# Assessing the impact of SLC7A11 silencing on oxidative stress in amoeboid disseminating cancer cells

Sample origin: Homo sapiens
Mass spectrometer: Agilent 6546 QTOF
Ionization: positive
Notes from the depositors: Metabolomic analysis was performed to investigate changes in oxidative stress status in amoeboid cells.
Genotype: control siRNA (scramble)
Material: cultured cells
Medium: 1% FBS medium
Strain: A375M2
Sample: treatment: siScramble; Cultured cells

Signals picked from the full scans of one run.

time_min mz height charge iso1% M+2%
8.49 224.886 6.3e3 - - -
8.49 119.035 6.0e3 - - -
8.51 376.892 1.2e4 - - -
8.51 258.881 1.0e4 - - -
8.51 158.968 8.3e3 - - -
8.51 118.927 8.3e3 - - -
8.51 414.839 7.9e3 - - -
8.51 282.892 7.5e3 1 25 -
8.51 410.817 6.3e3 - - -
8.51 200.937 5.1e3 - - -
8.53 857.744 5.4e3 - - -
8.53 1028.700 5.2e3 - - -
8.54 710.076 2.3e4 - - -
8.54 709.932 2.2e4 - - -
8.54 298.869 1.7e4 - - -
8.54 709.790 1.6e4 - - -
8.54 827.750 1.2e4 1 45 -
8.54 828.752 1.2e4 - - -
8.54 117.931 1.1e4 - - -
8.54 709.647 9.0e3 1 51 -
8.54 102.942 8.4e3 - - -
8.54 710.508 8.3e3 - - -
8.54 278.905 8.1e3 - - -
8.54 295.093 7.4e3 - - -
8.54 857.413 7.4e3 - - -
8.54 993.302 7.3e3 1 48 -
8.54 857.249 6.9e3 3 95 -
8.54 228.923 6.8e3 - - -
8.54 218.910 6.5e3 - - -
8.54 834.414 6.4e3 3 85 -
8.54 863.909 5.3e3 - - -
8.56 827.918 2.5e4 3 111 -
8.56 710.219 2.0e4 - - -
8.56 275.109 1.5e4 - - -
8.56 140.950 1.4e4 - - -
8.56 993.499 1.3e4 - - -
8.56 710.361 1.3e4 - - -
8.56 993.701 9.7e3 - - -
8.56 993.901 9.4e3 - - -
8.56 362.756 8.2e3 2 40 -
8.56 827.757 8.1e3 1 66 -
8.56 397.217 7.0e3 - - -
8.56 306.190 6.3e3 - - -
8.56 121.050 6.2e3 - - -
8.56 831.747 6.0e3 - - -
8.58 136.930 9.7e3 - - -
8.58 109.943 9.2e3 - - -
8.58 239.966 8.3e3 - - -
8.59 218.889 1.2e4 - - -
8.59 450.809 1.0e4 - - -
8.61 144.101 2.0e4 - - -
8.61 230.889 6.7e3 - - -
8.63 218.939 2.0e4 - - -
8.63 249.156 1.9e4 - - -
8.63 302.891 1.1e4 - - -
8.63 227.174 7.0e3 - - -
8.63 255.096 5.4e3 - - -
8.64 566.843 1.1e4 - - -
8.64 155.081 9.2e3 - - -
8.66 126.936 1.0e4 - - -
8.66 198.918 5.1e3 - - -
8.68 706.653 2.5e4 - - -
8.68 246.933 1.9e4 - - -
8.68 618.198 1.6e4 - - -
8.68 829.916 1.3e4 3 88 -
8.68 992.907 1.2e4 - - -
8.68 859.242 1.0e4 3 96 -
8.68 711.644 9.2e3 - - -
8.68 711.500 9.0e3 - - -
8.68 922.009 7.8e3 - - -
8.68 1234.881 7.7e3 2 85 -
8.68 1023.695 7.4e3 - - -
8.68 852.583 6.9e3 - - -
8.68 617.696 6.7e3 - - -
8.68 859.084 6.1e3 3 193 -
8.68 116.088 5.9e3 - - -
8.68 882.414 5.7e3 - - -
8.68 827.251 5.6e3 - - -
8.68 882.240 5.6e3 - - -
8.68 711.932 5.3e3 - - -
8.68 993.100 5.2e3 - - -
8.69 705.794 2.6e4 1 44 -
8.69 988.709 2.3e4 - - -
8.69 852.920 2.1e4 - - -
8.69 618.074 1.9e4 - - -
8.69 617.948 1.8e4 2 46 -
8.69 617.822 1.5e4 2 89 -
8.69 852.752 1.5e4 3 141 -
8.69 1023.302 1.4e4 - - -
8.69 853.253 1.4e4 - - -
8.69 992.505 1.2e4 - - -
8.69 987.706 1.1e4 - - -
8.69 992.704 1.1e4 - - -
8.69 1030.891 1.0e4 - - -
8.69 1023.498 1.0e4 - - -
8.69 1023.706 8.3e3 - - -
8.69 829.749 7.9e3 3 139 -
8.69 1023.100 7.8e3 1 52 -
8.69 992.301 7.7e3 1 41 -
8.69 989.104 7.5e3 - - -
